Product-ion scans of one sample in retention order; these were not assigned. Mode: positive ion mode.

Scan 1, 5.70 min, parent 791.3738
#m/z	rel. int.
88.0200	11
119.0773	13
138.0384	10
140.0545	9
150.9962	9
184.0599	31
247.2375	9
282.8576	9
339.2733	17
407.1805	100
408.1817	30
408.7056	11
425.1728	11
449.0352	9
605.5469	70
606.5543	21
606.6239	10
607.5499	15

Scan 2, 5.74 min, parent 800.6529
#m/z	rel. int.
124.9827	11
159.2034	12
164.9818	13
173.9486	10
184.0618	100
185.0634	22
202.0998	10
219.1668	19
233.0130	10
279.9897	10
309.1635	10
356.0598	10
399.2245	11
401.0219	10
510.9390	13
581.3447	13
593.8734	11
797.6485	10

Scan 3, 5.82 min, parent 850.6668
#m/z	rel. int.
65.8966	15
146.0176	17
146.9682	11
184.0622	100
184.0873	14
185.0661	13
225.1031	12
295.1415	11
480.7050	12
490.6541	12
596.4774	16
725.5364	16
787.5385	14
807.9918	20
808.0237	26
809.0212	16
848.6387	12
850.6631	29

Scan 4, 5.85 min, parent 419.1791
#m/z	rel. int.
98.0818	9
119.0708	13
121.0773	7
133.0450	10
146.9645	8
162.9350	9
176.0551	21
220.1407	8
221.0431	11
268.2042	10
321.1371	8
321.2048	11
338.1903	8
357.1558	7
361.1455	8
375.7750	9
382.9885	10
419.1814	100

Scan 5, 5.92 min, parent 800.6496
#m/z	rel. int.
104.0902	6
134.0154	7
157.1131	6
182.1101	7
184.0631	100
185.0729	6
186.0725	6
194.9921	9
219.1649	25
220.1662	7
358.1596	6
400.3333	7
401.9538	6
402.3843	6
418.7982	6
586.9031	6
738.5576	6
800.6524	13

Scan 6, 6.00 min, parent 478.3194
#m/z	rel. int.
164.9076	3
166.2122	4
224.0008	5
227.1898	4
238.7652	5
256.2615	4
257.1565	4
285.1247	5
314.1714	4
329.1954	4
341.3012	5
407.2159	4
434.2579	14
435.2515	7
449.2754	7
462.3042	5
471.4618	4
478.3183	100

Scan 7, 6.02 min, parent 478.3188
#m/z	rel. int.
116.9950	10
131.0355	6
135.0046	6
179.0554	7
184.0577	6
191.0766	8
273.0251	6
283.2891	5
301.1623	6
329.1940	6
349.8488	6
395.3532	8
434.2537	8
435.2642	6
449.2726	20
450.2788	9
476.7687	6
478.3184	100

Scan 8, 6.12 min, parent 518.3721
#m/z	rel. int.
107.0709	12
118.0771	14
119.0665	12
148.0257	11
148.1055	12
169.0747	12
185.9696	11
233.0069	12
240.2205	16
243.0481	15
260.1942	12
273.9781	13
312.1382	15
314.0870	13
349.1800	12
406.3982	14
419.1810	13
518.3734	100

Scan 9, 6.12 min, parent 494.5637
#m/z	rel. int.
84.0605	13
89.0378	15
133.0695	21
162.0405	11
187.9976	13
196.8577	10
201.0217	10
216.0657	10
230.0787	12
238.1329	11
270.3083	19
271.3160	15
272.3255	12
273.0116	10
418.1722	12
438.2038	12
441.2260	10
494.5632	100

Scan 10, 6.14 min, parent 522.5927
#m/z	rel. int.
130.0473	9
135.0484	9
135.9904	9
149.1161	6
163.0390	7
175.0199	8
178.9474	9
184.0645	10
246.8687	9
263.1525	9
336.1679	7
341.3121	11
364.1626	7
377.1596	9
387.1703	7
394.9776	6
491.0900	8
522.5933	100

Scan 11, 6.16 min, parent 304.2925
#m/z	rel. int.
80.0301	51
134.0822	10
135.0855	11
150.9890	12
164.0994	10
170.9931	9
173.1210	12
200.1460	11
250.7447	12
262.1475	13
263.1011	9
304.2934	100

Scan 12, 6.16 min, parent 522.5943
#m/z	rel. int.
117.0725	7
131.0515	8
184.0618	8
190.9310	6
207.1275	7
216.9140	7
220.1762	9
230.9570	7
233.1769	6
270.3126	10
325.1970	6
345.2427	9
372.0388	9
443.3331	6
451.3680	6
519.3671	6
520.2285	6
522.5939	100

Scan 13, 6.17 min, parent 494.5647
#m/z	rel. int.
125.0695	8
151.9849	10
159.0655	6
169.1057	7
170.9541	7
210.9821	7
217.0428	9
238.9343	9
242.2739	7
262.9431	9
288.9958	7
291.2170	6
306.1021	8
315.1873	8
464.3242	7
491.3107	6
492.8055	5
494.5620	100

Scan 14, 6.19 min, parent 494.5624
#m/z	rel. int.
88.0593	14
136.0626	6
151.1308	13
162.0432	9
184.0633	9
196.1194	7
214.2405	9
239.2296	8
258.1589	8
262.9047	6
292.0898	8
348.2560	9
360.6740	8
361.2216	9
425.0464	7
438.1793	8
489.7746	7
494.5637	100

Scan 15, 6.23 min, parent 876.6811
#m/z	rel. int.
89.0396	11
168.0268	9
182.9831	12
184.0620	100
185.0688	24
210.0417	9
215.0703	10
247.0282	11
288.0638	12
386.0526	11
387.0375	9
393.3321	10
396.9399	9
477.0206	10
493.4014	10
814.6686	13
818.6110	10
876.6807	24

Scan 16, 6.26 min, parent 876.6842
#m/z	rel. int.
86.0796	8
135.1018	9
184.0616	100
185.0686	22
267.1439	8
302.9485	8
315.2930	8
356.3786	8
366.3016	9
404.0649	8
483.1226	9
526.8965	9
591.4921	9
689.6503	8
725.5505	8
821.5131	8
837.8097	8
876.6931	14

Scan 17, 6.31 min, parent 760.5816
#m/z	rel. int.
56.0060	8
101.9993	10
104.0882	9
125.0427	10
134.9930	8
140.1345	8
160.0272	7
168.0525	13
184.0612	100
185.0668	13
228.9883	10
267.9341	8
271.3028	9
335.6507	9
457.1596	8
606.5991	8
666.4846	12
727.5512	8

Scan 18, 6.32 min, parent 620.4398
#m/z	rel. int.
133.0458	11
133.0701	18
158.9499	16
177.0746	10
183.1577	10
203.0021	11
221.1238	10
291.1657	9
305.9243	13
337.2694	11
341.9329	11
410.2137	10
412.6734	11
438.2281	10
473.2398	9
495.8545	10
501.1896	9
620.4389	100

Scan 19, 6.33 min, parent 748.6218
#m/z	rel. int.
86.0777	13
89.0433	9
90.9597	9
124.9870	11
133.0729	8
177.1461	8
180.0286	8
184.0622	100
185.0665	9
239.1307	8
274.0172	8
361.2686	11
381.2550	9
438.5029	9
610.4971	8
637.2082	8
692.5030	8
748.6121	19

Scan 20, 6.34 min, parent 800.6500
#m/z	rel. int.
86.0772	4
180.1647	4
184.0614	100
185.0624	11
194.9916	8
219.1640	17
659.5995	3
800.6547	9

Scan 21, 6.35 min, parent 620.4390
#m/z	rel. int.
116.9928	34
133.0710	36
184.0629	34
196.8546	32
204.0572	39
234.0121	34
258.8039	39
286.2981	35
365.1266	34
391.1779	39
428.3674	31
494.5539	33
510.3589	32
533.1429	31
546.5465	35
561.5428	33
609.4709	42
620.4409	100

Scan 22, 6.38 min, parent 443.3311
#m/z	rel. int.
75.0856	2
82.9214	3
107.0462	3
125.0850	3
132.0868	3
156.8691	4
177.0108	3
219.9167	3
257.0706	2
261.1288	4
277.2123	2
280.0895	3
286.3052	2
396.3738	2
400.2699	2
426.8799	3
439.0865	3
443.3309	100

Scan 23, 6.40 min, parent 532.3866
#m/z	rel. int.
120.9658	28
134.9862	39
153.0776	26
154.9973	35
158.0516	41
171.1231	35
239.1710	30
270.3150	30
343.7334	26
352.1247	27
357.1486	27
387.2567	26
436.9855	26
517.6655	29
527.9880	29
529.3638	32
530.5079	44
532.3903	100

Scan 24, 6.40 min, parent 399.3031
#m/z	rel. int.
85.0424	6
98.0819	5
113.9889	6
172.9903	7
175.0035	13
194.9961	6
195.0572	6
207.8779	6
210.0188	5
217.0914	10
223.9564	5
231.0700	8
231.1142	7
258.1300	8
270.2365	6
311.2919	9
343.2471	8
399.3035	100

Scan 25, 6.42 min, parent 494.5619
#m/z	rel. int.
85.0812	6
134.9861	4
159.0102	3
176.0736	4
221.1181	3
225.1359	4
226.2469	3
231.1080	4
242.2730	4
270.3069	8
302.6960	4
333.1533	4
345.2644	4
366.9488	4
453.6682	3
469.4828	3
472.0060	3
494.5626	100

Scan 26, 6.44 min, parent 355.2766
#m/z	rel. int.
115.9479	14
140.0239	8
144.0757	8
173.0660	8
205.0668	8
223.0527	6
230.1297	9
231.1660	5
248.1104	8
254.1274	13
269.1426	7
271.1456	9
281.1150	10
300.2729	7
312.0819	11
353.2518	10
353.3901	8
355.2745	100

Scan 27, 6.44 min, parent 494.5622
#m/z	rel. int.
97.0821	4
114.0801	5
147.0452	4
180.0075	4
182.0752	3
204.8789	4
270.2755	4
270.3025	9
271.3126	4
288.7659	4
298.1169	4
337.2733	4
338.1172	4
350.2579	4
356.2997	5
370.2998	4
404.9285	4
494.5620	100

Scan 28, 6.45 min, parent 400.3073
#m/z	rel. int.
107.0708	29
119.0708	23
132.0685	34
151.9946	23
178.1319	23
184.0630	31
191.0875	24
202.0856	26
218.1013	26
226.0227	25
250.1311	22
276.0087	26
296.2934	19
310.3535	26
313.2771	21
372.2649	20
379.3286	20
400.3068	100

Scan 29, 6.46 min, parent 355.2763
#m/z	rel. int.
79.0317	17
86.0759	12
107.0318	9
127.8282	13
133.0505	8
140.0545	8
144.0399	11
173.0817	10
184.0738	10
186.0942	9
187.0800	10
242.1191	12
270.2592	9
294.1110	11
312.1802	10
353.2294	8
353.3439	12
355.2783	100

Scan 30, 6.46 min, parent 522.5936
#m/z	rel. int.
85.0790	2
97.0606	3
136.9357	2
146.9946	3
168.0266	2
213.9493	3
267.0984	3
268.3279	2
270.3104	6
271.3093	2
284.2602	2
316.2821	2
331.8120	3
362.1549	3
495.0010	2
511.9818	2
520.5320	3
522.5942	100

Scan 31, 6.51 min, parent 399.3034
#m/z	rel. int.
116.0893	14
129.0766	12
133.0482	13
139.0681	12
175.0936	10
185.1165	11
190.9887	10
199.0394	10
226.2470	11
251.1194	13
253.1175	9
260.9354	9
261.2469	11
271.2275	8
298.2199	15
312.2892	12
357.1372	9
399.3034	100

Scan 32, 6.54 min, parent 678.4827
#m/z	rel. int.
86.0778	15
109.0841	17
133.0757	19
178.1081	19
184.0625	62
195.0793	15
242.2800	18
285.8479	17
295.2133	17
297.2971	17
310.8540	16
329.9787	18
340.3618	24
343.1032	16
422.1041	20
424.1241	14
505.2035	16
678.4841	100

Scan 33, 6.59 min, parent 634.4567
#m/z	rel. int.
125.0762	25
134.9862	27
149.0119	27
185.0625	24
217.1806	28
242.8530	28
252.2644	27
262.8690	35
269.1787	30
274.0934	34
377.3394	41
378.3297	26
379.3174	28
381.2363	33
417.2176	26
505.7938	25
539.0862	27
634.4573	100

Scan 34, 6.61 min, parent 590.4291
#m/z	rel. int.
102.0716	15
132.9473	13
135.0993	15
151.9873	12
187.1317	14
212.9705	17
244.1246	14
263.1268	14
310.2991	15
339.2294	12
353.2594	14
397.1934	12
429.3024	17
552.4932	12
553.2645	13
587.5453	26
588.5496	23
590.4290	100

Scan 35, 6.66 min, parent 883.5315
#m/z	rel. int.
184.0623	9
553.2543	100
554.2563	41
555.2566	13

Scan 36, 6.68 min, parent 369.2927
#m/z	rel. int.
114.0739	14
135.0994	10
151.0330	9
166.1278	10
187.1373	10
192.0976	9
213.0026	13
251.1511	14
253.9249	12
254.1371	9
255.1246	14
271.1524	9
308.1641	11
324.3222	18
337.0364	11
349.1913	8
352.1844	11
369.2911	100

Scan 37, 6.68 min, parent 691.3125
#m/z	rel. int.
93.0501	5
162.0957	6
184.0618	12
239.2264	7
290.9357	5
337.0182	6
342.1689	5
371.1797	11
374.3163	7
457.3471	5
478.9984	5
522.6093	6
553.2643	6
614.2734	7
630.5429	5
671.3368	8
688.2474	6
691.3140	100

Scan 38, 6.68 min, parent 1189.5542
#m/z	rel. int.
119.0719	4
531.2721	22
532.2796	8
533.2787	4
553.2535	100
554.2590	36
554.3267	6
555.2595	9

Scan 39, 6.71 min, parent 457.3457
#m/z	rel. int.
91.0376	9
107.0688	7
114.0717	7
129.0382	7
151.1527	9
162.0379	10
184.0982	8
184.9894	7
195.0905	8
227.1929	9
275.0618	9
281.1118	7
325.0034	7
325.3083	7
389.7800	8
406.4422	10
454.5103	8
457.3471	100

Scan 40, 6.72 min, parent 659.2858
#m/z	rel. int.
130.0791	4
180.9423	3
226.0227	4
270.3108	3
345.2608	3
352.1767	4
356.0260	4
376.0487	3
391.1601	5
461.1766	3
527.1890	5
528.1776	4
582.2404	7
583.2362	5
639.3126	10
640.3443	4
653.1494	4
659.2864	100

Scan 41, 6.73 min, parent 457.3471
#m/z	rel. int.
80.9273	8
109.0841	11
116.9929	8
125.9470	7
145.0032	7
171.0970	11
197.7681	8
227.1060	12
259.1625	11
291.2136	11
343.2211	12
357.1371	10
437.4799	8
454.3121	9
454.5012	20
455.0497	13
455.3127	8
457.3457	100

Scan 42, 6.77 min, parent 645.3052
#m/z	rel. int.
102.0575	10
112.0716	8
118.0728	8
221.1240	9
261.0316	10
264.2614	9
293.1294	21
337.1017	10
339.2843	10
353.1819	15
361.3041	11
600.6844	9
608.5688	12
642.4318	8
643.2884	10
643.3310	13
643.5179	9
645.3095	100

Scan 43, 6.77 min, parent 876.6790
#m/z	rel. int.
124.9849	5
146.9656	11
162.0404	4
184.0615	100
185.0661	9
553.2468	6
554.2530	6
554.3871	4
668.6100	6
813.5566	7
815.5970	6
816.5815	6
817.6006	9
818.7188	4
819.6180	5
821.5291	6
874.6547	8
876.6888	26

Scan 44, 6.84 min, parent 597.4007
#m/z	rel. int.
48.9732	17
89.0848	14
104.0945	17
149.0120	12
151.9925	14
183.0480	14
210.0766	14
219.1651	100
220.1683	24
298.3372	15
310.3150	14
339.2892	12
341.0045	14
341.2505	14
486.3361	12
505.4636	14
581.4367	14
595.4401	13

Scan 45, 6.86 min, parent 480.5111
#m/z	rel. int.
85.0846	11
102.0758	13
131.0653	11
134.0248	11
153.1097	11
160.0249	11
174.1402	15
184.8761	13
202.8016	15
218.9922	12
229.2354	15
237.1127	10
244.1685	11
256.2581	35
258.2580	12
340.1862	11
478.3246	11
480.5130	100

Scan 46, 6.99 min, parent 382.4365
#m/z	rel. int.
130.9649	7
142.9801	6
153.0824	9
154.1123	7
158.1740	7
163.1304	6
197.0780	7
215.2394	7
241.9304	6
242.2769	7
279.1286	6
324.3172	12
330.3073	7
338.3293	7
347.1175	8
372.0846	6
376.6888	6
382.4355	100

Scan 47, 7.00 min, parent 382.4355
#m/z	rel. int.
125.0917	4
175.0884	7
187.0474	5
204.1001	7
216.1212	8
224.0902	7
227.0701	7
237.2931	4
239.8663	7
255.9689	8
263.2107	5
269.1003	4
287.1232	4
324.3173	6
337.8213	5
346.8695	6
380.2663	4
382.4349	100

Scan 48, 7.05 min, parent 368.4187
#m/z	rel. int.
95.0630	6
143.9706	6
158.9123	6
162.9830	8
189.1001	7
201.1031	6
213.0979	6
240.1123	6
242.7968	7
271.1519	6
282.3226	5
284.2868	6
322.3313	8
324.3147	21
325.3236	6
337.1708	9
341.2348	6
368.4195	100

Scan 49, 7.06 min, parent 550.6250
#m/z	rel. int.
123.0982	10
126.1076	11
127.1299	10
133.0458	10
142.9182	9
157.0332	10
229.2649	10
284.2533	10
284.2834	11
348.9752	9
382.3037	10
382.3387	10
447.3009	9
487.0670	9
508.5468	19
520.6858	12
548.5955	9
550.6247	100

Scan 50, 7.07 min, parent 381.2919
#m/z	rel. int.
85.0826	31
109.0853	94
124.9559	42
130.1470	100
134.9929	33
158.1799	46
180.1274	32
186.2079	70
237.0907	41
253.0983	44
254.1398	36
256.0990	40
256.1245	30
270.3026	40
340.3761	32
354.3658	33
358.0051	39
378.3881	38

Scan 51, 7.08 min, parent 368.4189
#m/z	rel. int.
148.0690	13
151.9920	10
152.0190	10
184.8783	9
197.0862	12
212.1210	8
213.1037	12
226.0972	9
241.1423	13
242.9610	9
257.1468	9
284.2868	8
305.2814	12
306.8395	8
312.1378	8
312.8758	11
350.3432	10
368.4184	100

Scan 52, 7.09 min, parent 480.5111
#m/z	rel. int.
100.0987	5
113.0843	5
124.9850	4
135.1040	4
156.1429	5
160.1807	4
167.1004	4
170.1596	4
184.8759	5
228.2204	13
242.2825	5
256.2537	24
257.2561	6
284.2897	5
347.1696	4
419.2421	4
464.5184	8
480.5130	100

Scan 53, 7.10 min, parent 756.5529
#m/z	rel. int.
86.0754	13
117.0769	12
159.1307	12
177.1358	11
184.0264	11
184.0618	100
185.0625	17
203.1300	12
218.1279	11
233.0191	12
234.1372	12
253.0544	11
299.0549	15
333.2007	11
351.0958	12
361.2818	23
522.5936	11
711.3758	18

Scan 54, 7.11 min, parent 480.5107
#m/z	rel. int.
85.0827	4
95.0671	4
105.0520	4
131.1152	4
135.0971	3
158.1516	3
163.1305	3
184.8820	4
229.2291	3
243.2806	3
249.1512	3
256.2557	12
257.2614	3
283.3093	4
284.2879	11
381.4031	3
478.5254	6
480.5116	100

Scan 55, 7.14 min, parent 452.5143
#m/z	rel. int.
88.0554	11
103.9893	11
113.0778	15
141.1104	11
162.9983	11
191.7888	11
206.2297	11
215.2421	12
226.2377	19
228.2223	11
228.2596	12
254.2728	14
270.3112	10
283.2486	12
286.3115	10
406.2413	11
411.8580	10
452.5137	100

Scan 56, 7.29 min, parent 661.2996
#m/z	rel. int.
117.0723	5
119.0772	5
159.0727	5
223.0393	9
240.0322	5
269.1391	5
283.2529	6
335.1616	6
509.1844	10
510.1853	13
565.2460	7
566.2383	5
621.3093	15
643.2875	100
644.2946	35
645.2931	12
659.2567	8
659.5076	7

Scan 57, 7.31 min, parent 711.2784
#m/z	rel. int.
89.0884	8
119.0665	8
214.1617	9
223.0437	8
325.3188	9
331.0015	9
335.1672	9
470.3362	8
509.1813	33
510.2080	12
530.3199	8
565.2368	10
621.3049	21
622.3185	13
643.2893	100
644.2885	23
645.2942	8
647.5527	8

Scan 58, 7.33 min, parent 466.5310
#m/z	rel. int.
141.1129	8
162.9679	9
163.0263	11
176.0524	9
177.0986	8
183.1256	9
184.8785	9
202.1054	10
204.9700	10
227.1089	7
242.2691	22
270.2817	8
329.2438	8
420.9408	9
429.3475	9
450.5107	9
464.5187	8
466.5273	100

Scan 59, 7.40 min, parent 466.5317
#m/z	rel. int.
85.0809	3
111.0282	3
132.0915	4
162.0077	3
162.9860	3
184.1577	3
184.8796	3
210.1399	3
213.1303	3
239.1388	3
242.2795	4
256.2587	3
287.1605	4
329.2176	3
383.0046	3
394.3661	3
464.5233	3
466.5311	100

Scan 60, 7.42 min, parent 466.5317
#m/z	rel. int.
83.0652	3
91.0377	3
116.9801	3
184.8784	3
214.2435	5
226.2412	3
242.2718	6
243.2727	4
244.2864	3
247.0471	3
256.2885	3
257.1217	3
270.3078	4
314.1612	3
349.2099	3
390.3457	3
464.5157	5
466.5320	100

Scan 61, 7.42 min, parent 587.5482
#m/z	rel. int.
90.9599	5
106.9352	5
134.9909	5
201.1148	5
226.9414	5
265.1852	5
269.8903	6
270.2644	5
285.8078	5
361.1861	6
405.2731	5
511.2135	6
519.2454	5
530.5538	5
579.3529	6
585.4606	7
585.6428	5
587.5464	100

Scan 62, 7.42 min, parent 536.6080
#m/z	rel. int.
77.0208	9
124.0621	10
166.1458	9
203.1725	8
256.2538	7
268.2938	9
270.3098	10
270.9691	8
282.2733	41
283.2686	11
284.2887	17
284.3228	7
284.8094	8
299.2935	9
312.2017	8
361.1837	10
495.2989	14
536.6107	100

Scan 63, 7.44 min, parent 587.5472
#m/z	rel. int.
121.0820	5
147.0287	6
166.0794	6
198.8520	7
219.1013	6
222.9405	6
233.0317	5
242.8379	5
258.0315	7
270.2697	6
285.2540	6
381.2913	6
436.3258	5
442.3217	6
480.5232	6
529.0767	5
544.2040	6
587.5499	100

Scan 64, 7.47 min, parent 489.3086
#m/z	rel. int.
80.9346	17
184.8805	27
217.0753	22
241.0750	20
249.0611	23
265.0513	37
266.0569	17
267.0598	17
283.1824	17
305.0703	18
305.1222	44
321.1149	35
361.1883	100
362.1938	21
377.1809	32
378.2227	21
417.2484	78
418.1726	18

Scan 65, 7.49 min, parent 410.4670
#m/z	rel. int.
82.9232	5
108.9699	9
124.9205	7
163.0899	8
184.8805	6
186.2055	8
189.1250	8
213.0895	6
233.0403	6
273.1495	7
300.3074	6
301.8839	7
313.1752	7
354.1904	6
375.8907	6
408.3642	6
408.9188	6
410.4662	100

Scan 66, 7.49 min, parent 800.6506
#m/z	rel. int.
133.0569	3
146.9630	3
154.8240	4
163.9950	4
184.0227	4
184.0614	100
190.0502	4
194.9919	11
205.0896	4
281.8422	4
545.4556	3
628.5439	4
737.5333	7
737.5744	5
739.5454	5
796.6216	5
798.5327	5
800.6523	7

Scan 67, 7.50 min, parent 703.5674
#m/z	rel. int.
95.0690	10
110.0852	10
124.9850	10
133.0689	10
158.9526	10
184.0616	100
185.0670	12
226.9414	9
230.1299	15
231.0476	12
355.1114	11
371.1535	9
409.3249	12
429.2613	9
540.5500	9
667.2394	25
685.2535	12
703.5737	12

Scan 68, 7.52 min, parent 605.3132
#m/z	rel. int.
147.0084	13
160.0750	9
204.2279	9
205.0327	11
213.1522	15
215.1346	33
223.0419	22
223.0825	10
271.1947	41
279.1039	100
280.1131	15
285.2298	9
297.1140	18
315.1378	11
335.1702	29
343.0811	9
361.0895	13
480.5178	12

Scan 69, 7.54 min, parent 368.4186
#m/z	rel. int.
103.0744	16
119.0361	13
160.9338	11
162.0353	13
167.9622	13
186.8733	11
189.1030	20
203.1071	13
213.1067	16
243.1874	12
262.9622	13
266.2769	17
272.1448	17
324.1328	12
324.3201	14
326.3337	14
352.3593	13
368.4176	100

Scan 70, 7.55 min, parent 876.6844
#m/z	rel. int.
86.0796	10
146.9665	9
184.0615	100
185.0683	21
250.8704	8
252.8707	7
322.0032	7
451.3717	60
452.1661	8
452.3684	12
452.3961	10
672.5508	7
697.5292	7
814.5633	8
816.5939	16
821.5243	8
874.6650	8
876.6859	17

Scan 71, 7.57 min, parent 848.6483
#m/z	rel. int.
86.0759	6
152.9644	8
184.0609	100
185.0673	15
190.0064	7
226.9452	8
234.8830	7
329.1739	6
338.1080	7
340.2225	6
410.8546	8
412.8435	7
547.8167	7
789.5770	9
790.5925	8
845.6167	9
846.6388	12
848.6547	16

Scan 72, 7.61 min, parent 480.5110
#m/z	rel. int.
107.0710	9
140.0594	9
142.0926	11
158.9503	9
184.8773	38
209.0290	10
220.1617	10
228.2255	12
229.2474	9
256.2534	10
283.2627	11
284.2875	11
292.8106	9
337.1042	10
340.3659	11
419.1488	12
477.2252	10
480.5112	100

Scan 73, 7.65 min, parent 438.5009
#m/z	rel. int.
98.9008	10
102.0436	10
103.0443	9
103.9930	9
156.1255	9
159.0630	8
182.0003	11
184.8787	8
200.8443	10
214.2462	10
226.9384	12
227.9458	8
231.1203	11
361.1761	10
388.7684	10
401.1018	9
434.1934	10
438.5000	100

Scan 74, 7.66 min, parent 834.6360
#m/z	rel. int.
81.0509	15
129.0405	15
149.0070	14
153.1514	14
184.0638	100
203.1669	24
263.2335	14
320.8668	18
337.0957	21
361.2728	33
362.2735	19
410.8687	14
447.7266	14
494.2057	18
494.5648	17
652.6050	27
695.6354	19
776.5931	30

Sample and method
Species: Homo sapiens
Acquired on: maXis
Preparation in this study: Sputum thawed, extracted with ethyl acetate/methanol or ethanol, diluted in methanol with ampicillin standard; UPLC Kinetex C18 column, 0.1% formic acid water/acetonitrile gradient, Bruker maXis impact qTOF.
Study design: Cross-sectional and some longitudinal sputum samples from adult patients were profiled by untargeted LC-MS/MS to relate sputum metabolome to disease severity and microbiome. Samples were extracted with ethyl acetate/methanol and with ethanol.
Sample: method: C18 reversed-phase, positive ESI, maXis qTOF; material: mouth rinse
Dataset: Cross Sectional CF Sputum Samples
